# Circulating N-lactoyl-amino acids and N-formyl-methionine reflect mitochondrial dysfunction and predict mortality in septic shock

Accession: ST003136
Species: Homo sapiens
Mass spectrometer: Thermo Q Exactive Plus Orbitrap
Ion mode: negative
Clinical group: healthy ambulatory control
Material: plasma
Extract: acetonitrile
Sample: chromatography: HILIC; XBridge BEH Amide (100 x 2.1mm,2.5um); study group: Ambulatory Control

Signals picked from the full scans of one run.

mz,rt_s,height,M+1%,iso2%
255.088,276,3.0e6,13,-
92.035,278,6.2e6,-,-
176.093,279,2.4e6,7,-
328.107,279,1.2e6,11,-
202.109,280,3.3e6,9,-
128.072,281,1.8e6,6,-
165.005,286,1.2e7,6,1
387.053,286,4.0e6,9,2
592.074,286,1.1e6,20,5
182.032,287,1.1e8,6,1
180.067,287,2.2e7,10,-
139.026,287,1.3e7,5,1
96.021,287,2.5e6,4,-
183.029,287,2.0e6,5,-
103.004,289,1.4e6,-,-
215.033,291,3.5e6,7,35
134.028,291,1.5e6,-,-
83.025,291,1.3e6,-,-
116.072,292,1.4e8,0,-
117.075,292,7.8e6,2,-
199.969,292,3.1e6,3,9
329.029,292,1.6e6,7,-
146.046,293,1.8e7,5,-
89.025,293,8.1e6,-,-
218.103,293,1.6e6,11,-
128.035,294,5.6e7,6,1
249.022,294,3.7e6,4,10
271.004,294,3.4e6,4,9
105.019,296,4.2e6,-,-
158.046,296,2.0e6,7,-
169.062,298,8.5e6,8,-
255.087,298,2.9e6,14,-
130.051,298,1.5e6,6,-
293.069,299,1.1e6,-,-
105.019,300,2.0e7,3,1
103.004,300,2.5e6,-,-
349.125,300,1.3e6,13,-
144.067,300,1.2e6,-,-
141.017,301,1.1e7,5,-
180.034,301,1.8e6,7,-
131.035,301,1.4e6,-,-
245.043,301,1.2e6,-,-
114.056,302,5.1e7,5,-
71.014,302,1.1e7,-,-
163.025,302,5.4e6,6,-
87.009,302,5.3e6,-,-
210.088,302,3.7e6,-,-
139.026,302,3.7e6,-,-
151.007,302,3.1e6,-,-
187.072,302,3.0e6,-,-
314.119,302,1.9e6,7,-
196.059,302,1.7e6,-,-
287.052,302,1.4e6,-,-
146.082,302,1.3e6,-,-
242.052,302,1.2e6,-,-
124.007,303,9.1e7,2,4
89.025,303,4.6e7,-,-
92.035,303,3.7e7,-,-
74.024,303,1.8e7,-,-
294.120,303,1.7e7,12,-
152.083,303,1.2e7,7,-
300.139,303,9.9e6,6,-
351.141,303,4.6e6,17,-
171.077,303,4.2e6,6,-
184.098,303,4.0e6,11,-
304.071,303,4.0e6,10,5
95.014,303,3.8e6,-,-
308.099,303,3.2e6,14,-
177.040,303,3.1e6,8,14
196.073,303,2.9e6,9,-
357.161,303,2.9e6,10,-
217.048,303,2.7e6,6,37
310.091,303,2.6e6,-,-
110.072,303,2.1e6,-,-
175.072,303,2.0e6,-,-
79.957,303,1.9e6,-,-
285.083,303,1.5e6,9,-
125.024,303,1.3e6,-,-
360.131,303,1.2e6,38,-
296.135,303,1.1e6,-,-
356.102,303,1.1e6,20,-
215.033,305,5.7e7,7,32
221.053,305,3.3e7,-,-
181.072,305,3.2e7,7,1
223.050,305,1.0e7,-,-
136.052,305,4.4e6,-,-
220.049,305,2.1e6,-,-
364.161,305,1.6e6,21,-
101.025,306,2.8e7,-,-
132.030,306,2.6e7,4,1
74.024,306,2.0e7,-,-
143.035,306,1.9e7,-,-
149.055,306,1.0e7,-,-
191.056,306,7.1e6,8,-
90.019,306,5.2e6,-,-
299.098,306,2.0e6,-,-
120.038,306,1.5e6,-,-
91.031,306,1.2e6,-,-
319.115,307,7.2e6,13,-
139.051,307,3.8e6,-,-
